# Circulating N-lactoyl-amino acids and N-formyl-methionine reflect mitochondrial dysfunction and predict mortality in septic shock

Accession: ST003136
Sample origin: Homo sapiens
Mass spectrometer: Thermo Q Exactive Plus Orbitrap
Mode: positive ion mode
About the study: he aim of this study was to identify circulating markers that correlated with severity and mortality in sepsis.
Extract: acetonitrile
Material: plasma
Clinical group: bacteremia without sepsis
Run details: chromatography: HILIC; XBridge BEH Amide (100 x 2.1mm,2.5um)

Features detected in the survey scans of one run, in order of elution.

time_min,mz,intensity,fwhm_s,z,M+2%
4.41,259.048,7.9e4,5,-,-
4.41,746.467,7.9e4,6,-,-
4.41,256.058,7.5e4,8,-,-
4.43,144.066,1.0e6,5,-,-
4.43,330.158,5.6e5,6,-,-
4.43,237.087,3.6e5,7,-,-
4.43,275.124,2.2e5,6,-,-
4.43,259.069,2.0e5,6,-,-
4.43,205.155,1.8e5,7,-,-
4.43,181.053,1.7e5,6,-,-
4.43,257.117,1.7e5,5,-,-
4.43,401.142,1.3e5,7,-,-
4.43,583.255,1.2e5,8,2,-
4.43,115.075,1.2e5,6,-,-
4.43,98.060,9.3e4,12,-,-
4.43,307.122,8.1e4,8,-,-
4.43,343.138,5.7e4,6,-,-
4.43,123.085,5.5e4,17,-,-
4.45,215.103,1.5e6,6,1,-
4.45,176.066,1.1e6,6,-,-
4.45,237.019,1.0e6,7,1,9
4.45,217.068,8.6e5,8,1,-
4.45,80.049,5.8e5,38,-,-
4.45,158.081,3.5e5,6,-,-
4.45,176.092,2.5e5,5,-,-
4.45,392.095,2.4e5,6,-,-
4.45,174.050,2.1e5,6,-,-
4.45,234.087,1.8e5,9,-,-
4.45,408.069,1.7e5,6,-,-
4.45,82.065,1.4e5,7,-,-
4.45,297.106,1.2e5,7,-,-
4.45,329.142,1.1e5,5,-,-
4.45,140.070,1.0e5,5,-,-
4.45,234.024,8.7e4,5,-,-
4.45,265.056,8.1e4,7,-,-
4.45,115.070,6.0e4,20,-,-
4.45,111.092,5.8e4,19,-,-
4.47,172.097,7.7e5,6,-,-
4.47,156.065,3.7e5,6,-,-
4.47,353.192,2.8e5,8,-,-
